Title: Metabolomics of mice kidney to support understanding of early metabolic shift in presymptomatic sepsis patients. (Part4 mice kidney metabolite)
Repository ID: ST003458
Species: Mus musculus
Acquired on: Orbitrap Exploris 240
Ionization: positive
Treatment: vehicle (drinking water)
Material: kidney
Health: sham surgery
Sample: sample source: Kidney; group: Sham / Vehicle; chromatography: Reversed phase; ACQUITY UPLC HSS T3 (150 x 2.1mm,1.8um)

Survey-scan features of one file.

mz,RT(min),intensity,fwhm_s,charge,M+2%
176.989,7.88,4.2e5,3,-,-
836.939,7.90,5.5e5,4,2,-
957.076,7.90,3.8e5,5,-,-
244.206,7.90,3.7e5,3,-,-
744.505,7.90,3.0e5,3,-,-
837.191,7.91,9.3e5,4,-,-
956.646,7.91,7.5e5,3,-,-
398.241,7.91,7.4e5,3,-,-
837.316,7.91,7.2e5,4,-,-
822.442,7.91,5.8e5,4,-,-
744.393,7.91,4.3e5,3,-,-
956.359,7.91,4.0e5,4,-,-
939.932,7.91,3.6e5,3,-,-
837.691,7.91,3.3e5,7,-,-
744.282,7.91,2.9e5,4,-,-
837.066,7.92,6.9e5,5,2,-
956.789,7.92,6.4e5,5,-,-
956.931,7.92,6.2e5,3,-,-
939.645,7.92,5.1e5,4,-,-
956.503,7.92,5.1e5,5,-,-
822.315,7.92,4.7e5,3,-,-
660.167,7.92,4.7e5,3,-,-
939.791,7.92,4.2e5,3,-,-
917.912,7.92,3.7e5,3,-,-
197.154,7.92,3.2e5,14,-,-
266.139,7.93,9.3e5,3,-,-
202.180,7.93,6.4e5,3,-,-
822.566,7.93,4.4e5,5,-,-
939.504,7.93,3.6e5,5,-,-
242.212,7.94,4.2e5,4,-,-
620.292,7.95,7.2e5,3,-,-
803.301,7.95,7.0e5,7,-,-
803.160,7.95,6.4e5,5,-,-
936.852,7.95,4.8e5,4,-,-
803.014,7.96,5.7e5,3,-,-
803.448,7.96,3.7e5,4,-,-
936.685,7.96,3.7e5,4,3,-
396.275,7.96,3.3e5,3,-,-
803.590,7.96,3.2e5,4,-,-
871.175,7.96,3.1e5,4,-,-
81.070,7.97,1.3e6,3,-,-
225.149,7.97,1.2e6,3,-,-
139.148,7.97,1.1e6,3,-,-
179.107,7.97,4.7e5,3,-,-
802.873,7.97,4.4e5,4,-,-
702.890,7.97,3.1e5,3,-,-
177.127,7.98,8.2e5,3,-,-
309.204,7.98,7.0e5,4,-,-
135.080,7.98,6.2e5,3,-,-
97.101,7.98,4.6e5,3,-,-
427.317,7.98,3.7e5,3,-,-
277.179,7.98,3.7e5,4,-,-
205.159,7.98,2.8e5,5,-,-
249.185,7.99,5.9e5,9,-,-
209.154,8.01,1.1e6,3,-,-
225.196,8.01,1.1e6,3,-,-
228.268,8.02,6.6e5,4,-,-
339.345,8.03,2.3e6,19,1,-
376.298,8.03,6.4e5,20,-,-
295.190,8.03,4.6e5,3,-,-
490.265,8.03,4.0e5,3,-,-
369.384,8.03,3.4e5,12,-,-
198.185,8.04,4.8e5,3,-,-
299.062,8.04,3.7e5,7,-,-
360.324,8.06,3.2e6,20,1,-
288.290,8.06,1.0e6,7,-,-
227.201,8.06,7.3e5,4,-,-
384.275,8.06,3.5e5,5,-,-
648.149,8.07,1.7e6,3,1,-
68.576,8.07,7.7e5,2,-,-
382.301,8.07,3.6e5,11,-,-
319.175,8.07,3.5e5,3,-,-
223.169,8.07,3.4e5,16,-,-
701.063,8.07,3.3e5,3,-,-
249.206,8.08,1.6e6,4,1,-
302.269,8.08,1.5e6,3,-,-
437.194,8.08,1.4e6,3,-,-
119.085,8.08,6.3e5,3,-,-
184.170,8.08,3.7e5,3,-,-
173.154,8.08,3.7e5,5,-,-
219.138,8.09,7.2e5,4,-,-
171.138,8.09,5.7e5,15,-,-
359.316,8.09,5.7e5,11,-,-
620.363,8.09,5.4e5,3,-,-
254.211,8.09,4.9e5,3,-,-
650.137,8.09,4.7e5,3,-,-
716.101,8.09,4.4e5,3,-,-
271.188,8.09,3.7e5,5,-,-
341.305,8.09,3.6e5,10,-,-
738.084,8.09,3.3e5,3,-,-
381.298,8.10,1.3e6,12,-,-
230.248,8.11,7.3e5,3,-,-
217.122,8.11,6.2e5,6,-,-
214.253,8.11,5.1e5,3,-,-
283.188,8.11,3.8e5,3,-,-
129.054,8.13,7.2e5,2,-,-
331.217,8.13,3.1e5,3,-,-
231.159,8.14,2.9e6,3,1,-
171.102,8.14,1.8e6,3,-,-
189.112,8.14,7.0e5,3,-,-
430.347,8.14,5.3e5,3,-,-
706.328,8.14,5.1e5,3,-,-
143.070,8.14,4.3e5,3,-,-
253.180,8.14,4.1e5,6,-,-
253.141,8.14,3.0e5,5,-,-
288.290,8.15,3.4e6,3,1,-
227.164,8.15,1.9e6,4,1,-
209.154,8.15,1.5e6,4,1,-
249.146,8.15,8.5e5,3,-,-
135.117,8.15,3.9e5,4,-,-
177.127,8.15,3.7e5,5,-,-
153.127,8.15,3.4e5,3,-,-
200.237,8.15,3.0e5,3,-,-
256.227,8.16,2.7e6,4,1,-
278.209,8.16,1.3e6,3,-,-
221.117,8.16,1.2e6,3,-,-
135.080,8.16,1.1e6,3,-,-
290.269,8.16,1.0e6,3,-,-
277.180,8.16,9.0e5,3,-,-
310.235,8.16,8.9e5,4,-,-
149.096,8.16,5.5e5,3,-,-
201.127,8.16,4.5e5,3,-,-
294.206,8.16,3.7e5,5,-,-
172.170,8.17,2.1e6,3,1,-
387.193,8.18,3.2e5,3,-,-
251.070,8.21,3.1e6,3,1,-
347.125,8.21,1.5e6,5,1,-
311.128,8.21,5.4e5,3,-,-
223.075,8.21,3.3e5,3,-,-
230.248,8.24,4.3e5,4,-,-
129.127,8.24,3.3e5,3,-,-
149.023,8.25,1.4e6,5,-,-
177.055,8.25,7.0e5,3,-,-
203.143,8.25,4.9e5,4,-,-
163.039,8.25,4.3e5,5,-,-
251.127,8.25,4.1e5,3,-,-
239.162,8.26,1.0e6,4,-,-
111.117,8.26,8.5e5,5,-,-
263.082,8.26,5.0e5,4,-,-
602.378,8.26,4.3e5,3,-,-
580.365,8.26,3.9e5,3,-,-
557.348,8.27,2.0e6,3,1,-
535.335,8.27,1.8e6,3,-,-
304.300,8.27,7.3e5,3,-,-
229.143,8.27,7.0e5,3,-,-
172.133,8.27,3.7e5,91,-,-
99.008,8.27,3.5e5,3,-,-
297.082,8.28,3.3e6,3,-,-
513.322,8.28,1.7e6,3,2,-
491.309,8.28,1.4e6,4,2,-
315.093,8.28,1.3e6,3,-,-
337.075,8.28,1.3e6,3,-,-
469.296,8.28,1.1e6,3,-,-
224.062,8.28,9.5e5,3,-,-
299.062,8.28,9.3e5,3,-,-
332.120,8.28,8.7e5,3,-,-
447.283,8.28,8.5e5,3,-,-
225.061,8.28,7.6e5,3,-,-
298.082,8.28,6.3e5,3,-,-
430.888,8.28,4.6e5,3,-,-
425.270,8.28,4.5e5,3,-,-
299.078,8.28,4.2e5,3,-,-
432.885,8.28,4.1e5,3,-,-
452.870,8.28,3.3e5,3,-,-
353.049,8.28,2.8e5,3,-,-
288.290,8.29,1.7e6,3,1,-
268.227,8.29,6.5e5,4,-,-
744.454,8.29,5.8e5,3,-,-
288.253,8.29,5.2e5,3,-,-
700.427,8.29,4.7e5,3,-,-
656.401,8.30,4.3e5,3,-,-
325.201,8.31,5.0e5,3,-,-
667.414,8.32,7.1e5,4,2,-
185.154,8.32,4.6e5,3,-,-
689.427,8.32,4.3e5,5,2,-
167.143,8.32,3.5e5,3,-,-
567.364,8.32,3.1e5,4,-,-
601.375,8.33,2.7e6,3,2,-
623.388,8.33,2.1e6,3,2,-
645.401,8.33,1.3e6,3,2,-
267.157,8.33,2.8e5,3,-,-
557.349,8.34,3.8e6,3,2,-
579.362,8.34,3.1e6,4,2,-
249.183,8.34,1.2e6,4,-,-
191.179,8.34,8.2e5,4,-,-
209.190,8.34,7.7e5,4,-,-
337.272,8.34,4.1e5,11,-,-
135.117,8.34,3.7e5,4,-,-
153.127,8.34,2.9e5,4,-,-
491.309,8.36,3.6e6,3,2,-
327.078,8.36,2.2e6,3,1,-
189.073,8.36,1.5e6,62,-,-
297.204,8.36,7.1e5,60,1,-
310.201,8.36,6.1e5,3,-,-
304.894,8.36,4.8e5,73,-,-
315.157,8.36,3.3e5,3,-,-
469.296,8.37,2.9e6,3,2,-
447.283,8.37,2.2e6,3,2,-
832.506,8.37,1.2e6,3,1,14
294.206,8.37,1.1e6,3,-,-
876.532,8.37,8.3e5,3,1,-
920.559,8.37,5.5e5,3,1,-
221.117,8.37,4.8e5,4,-,-
272.259,8.37,4.1e5,4,-,-
307.248,8.37,2.8e5,5,-,-
744.454,8.38,1.8e6,3,1,13
788.480,8.38,1.7e6,3,1,12
425.270,8.38,1.7e6,3,2,-
231.159,8.38,1.5e6,3,1,-
175.096,8.38,7.8e5,3,-,-
403.257,8.38,6.7e5,3,2,-
101.023,8.38,4.7e5,3,-,-
269.173,8.38,4.4e5,3,-,-
211.169,8.38,4.4e5,9,-,-
119.034,8.38,3.6e5,3,-,-
416.756,8.38,3.2e5,3,-,-
656.401,8.39,2.1e6,3,1,8
700.427,8.39,2.0e6,3,1,9
612.375,8.39,1.6e6,3,1,-
568.348,8.39,1.3e6,3,1,-
524.322,8.39,8.5e5,3,1,-
480.296,8.39,6.1e5,3,-,-
436.270,8.39,4.3e5,3,-,-
309.206,8.40,1.7e6,3,1,-
345.275,8.41,2.6e6,3,1,-
367.257,8.41,4.1e5,3,-,-
256.191,8.43,4.5e5,3,-,-
330.227,8.43,3.0e5,3,-,-
239.164,8.44,1.7e6,3,1,-
205.159,8.44,8.6e5,3,-,-
183.102,8.44,4.6e5,4,-,-
135.080,8.44,4.0e5,4,-,-
310.201,8.45,7.3e5,3,1,-
368.301,8.45,3.7e5,4,-,-
198.185,8.45,3.4e5,3,-,-
324.275,8.48,2.8e6,3,1,-
291.196,8.48,9.4e5,3,1,-
331.188,8.48,8.6e5,3,1,-
301.249,8.48,6.0e5,3,-,-
165.055,8.48,3.4e5,3,-,-
253.143,8.48,2.9e5,5,-,-
343.296,8.50,3.2e6,3,1,-
365.278,8.50,8.9e5,3,-,-
240.232,8.50,3.2e5,3,-,-
161.096,8.52,2.9e6,3,1,-
277.180,8.52,2.5e6,3,1,-
203.107,8.52,1.7e6,3,1,-
221.117,8.52,1.2e6,3,1,-
280.248,8.52,7.9e5,4,-,-
263.222,8.52,4.9e5,4,-,-
315.136,8.52,4.0e5,3,-,-
294.206,8.52,3.7e5,3,-,-
354.285,8.53,1.9e6,4,1,-
238.144,8.53,5.8e5,3,-,-
650.138,8.53,4.9e5,5,1,44
320.243,8.53,2.8e5,6,-,-
230.211,8.54,3.6e5,4,-,-
682.291,8.59,5.4e5,61,-,-
235.169,8.62,1.1e6,4,1,-
256.300,8.62,8.1e5,5,1,-
189.112,8.66,6.1e5,3,-,-
101.060,8.66,3.1e5,5,-,-
171.102,8.67,2.9e6,3,1,-
267.157,8.67,8.8e5,3,-,-
87.044,8.67,6.1e5,4,-,-
129.055,8.67,5.5e5,3,-,-
337.235,8.70,5.1e5,4,-,-
332.280,8.70,4.9e5,3,-,-
297.243,8.70,4.7e5,4,-,-
279.232,8.70,4.4e5,4,-,-
382.296,8.70,4.3e5,3,-,-
315.253,8.70,3.1e5,3,-,-
315.264,8.71,7.1e5,6,1,-
219.174,8.76,5.3e5,5,-,-
212.201,8.76,4.3e5,4,-,-
279.204,8.76,3.5e5,3,-,-
163.075,8.76,3.1e5,5,-,-
211.109,8.76,2.9e5,3,-,-
249.185,8.77,3.2e6,4,1,-
161.096,8.77,5.0e5,4,-,-
267.172,8.77,4.6e5,7,-,-
353.266,8.77,3.8e5,60,-,-
98.984,8.77,3.7e5,3,-,-
177.127,8.77,3.1e5,4,-,-
451.276,8.80,1.0e6,5,-,-
107.587,8.80,3.6e5,3,-,-
681.487,8.80,3.3e5,35,-,-
603.214,8.80,2.8e5,4,-,-
863.587,8.81,1.9e6,3,1,29
413.320,8.81,7.9e5,3,-,-
412.336,8.81,7.4e5,3,-,-
868.654,8.81,7.3e5,3,1,-
503.290,8.81,5.3e5,5,-,-
474.354,8.81,5.1e5,4,-,-
497.272,8.81,4.5e5,4,-,-
457.358,8.81,4.1e5,4,-,-
613.169,8.81,4.1e5,4,-,-
635.152,8.81,2.9e5,3,-,-
427.327,8.81,2.8e5,3,-,-
93.741,8.82,3.8e6,3,-,-
202.078,8.82,3.5e6,4,1,-
841.653,8.82,2.8e6,3,-,-
429.340,8.82,2.7e6,4,-,-
467.239,8.82,2.2e6,4,1,-
879.552,8.82,1.9e6,3,1,-
315.301,8.82,1.8e6,3,1,-
91.738,8.82,1.8e6,3,-,-
376.293,8.82,1.6e6,4,-,-
540.269,8.82,1.5e6,4,1,-
444.362,8.82,1.5e6,5,1,-
93.628,8.82,1.2e6,3,-,-
94.180,8.82,1.1e6,3,-,-
93.853,8.82,1.0e6,3,-,-
91.849,8.82,9.5e5,3,-,-
203.086,8.82,9.0e5,3,-,-
213.148,8.82,9.0e5,4,-,-
824.627,8.82,8.1e5,3,-,-
316.321,8.82,6.7e5,3,-,-
657.428,8.82,6.1e5,3,2,-
513.245,8.82,5.7e5,4,-,-
107.588,8.82,5.6e5,3,-,-
94.292,8.82,5.5e5,3,-,-
394.303,8.82,4.7e5,3,-,-
878.547,8.82,4.7e5,4,-,-
341.278,8.82,3.3e5,3,-,-
840.646,8.82,3.2e5,3,-,-
581.232,8.83,6.8e5,4,-,-
256.264,8.83,2.9e5,11,-,-
783.554,8.84,1.8e6,3,1,-
778.597,8.84,7.0e5,2,-,-
248.258,8.84,5.1e5,3,-,-
452.280,8.84,3.9e5,5,-,-
170.118,8.84,2.9e5,50,-,-
257.211,8.85,1.2e6,4,-,-
366.285,8.85,7.1e5,3,-,-
387.215,8.85,6.5e5,3,-,-
349.259,8.85,5.7e5,3,-,-
239.070,8.85,2.9e5,3,-,-
91.054,8.86,3.6e6,3,-,-
335.126,8.86,1.4e6,3,1,-
310.311,8.86,1.2e6,11,1,-
351.099,8.86,3.2e5,3,-,-
251.201,8.86,3.2e5,20,-,-
163.039,8.87,1.5e6,5,1,-
265.216,8.87,5.6e5,3,-,-
266.209,8.88,1.4e6,3,1,-
195.102,8.88,5.0e5,4,-,-
269.248,8.88,4.8e5,5,-,-
223.096,8.88,3.2e5,3,-,-
332.293,8.89,3.6e5,8,-,-
361.222,8.93,1.7e6,4,1,-
383.204,8.93,9.7e5,3,-,-
129.055,8.93,6.6e5,3,-,-
281.173,8.93,4.6e5,3,-,-
203.128,8.93,3.9e5,5,-,-
381.298,8.93,3.9e5,13,-,-
353.266,8.93,3.4e5,13,-,-
143.070,8.93,3.1e5,3,-,-
378.249,8.93,3.0e5,3,-,-
389.112,8.94,3.6e6,3,1,18
297.082,8.94,3.2e6,3,-,-
222.183,8.94,1.6e6,3,-,-
223.064,8.94,1.5e6,3,-,-
167.055,8.94,9.9e5,3,-,-
371.101,8.94,8.1e5,3,1,-
298.082,8.94,6.6e5,3,-,-
299.062,8.94,5.3e5,3,-,-
299.079,8.94,4.7e5,3,-,-
411.094,8.94,4.1e5,3,-,-
149.045,8.94,3.6e5,3,-,-
181.071,8.94,2.9e5,3,-,-
301.141,8.98,3.9e6,4,1,-
317.115,8.98,5.8e5,4,-,-
233.211,8.98,5.1e5,3,-,-
181.050,8.98,4.1e5,4,-,-
185.117,9.00,2.2e6,4,1,-
332.331,9.00,3.6e5,3,-,-
217.143,9.00,3.0e5,5,-,-
277.237,9.02,2.8e5,3,-,-
399.236,9.03,7.6e5,4,-,-
359.243,9.03,2.8e5,4,-,-
271.227,9.05,1.3e6,5,1,-
285.243,9.05,8.2e5,5,-,-
275.258,9.05,7.2e5,3,-,-
292.285,9.05,6.9e5,3,-,-
297.204,9.06,3.5e6,3,1,-
275.222,9.06,7.0e5,4,-,-
355.215,9.06,2.9e5,3,-,-
257.211,9.07,3.8e6,5,1,-
233.190,9.07,2.7e6,3,1,-
191.086,9.07,2.5e6,4,-,-
392.281,9.07,5.1e5,6,-,-
163.112,9.07,3.5e5,9,-,-
380.301,9.09,1.9e6,5,1,-
719.493,9.09,8.4e5,3,1,-
397.237,9.09,6.1e5,6,-,-
357.244,9.09,4.1e5,4,-,-
945.643,9.09,4.0e5,5,-,-
415.248,9.09,3.2e5,5,-,-
375.255,9.09,2.8e5,4,-,-
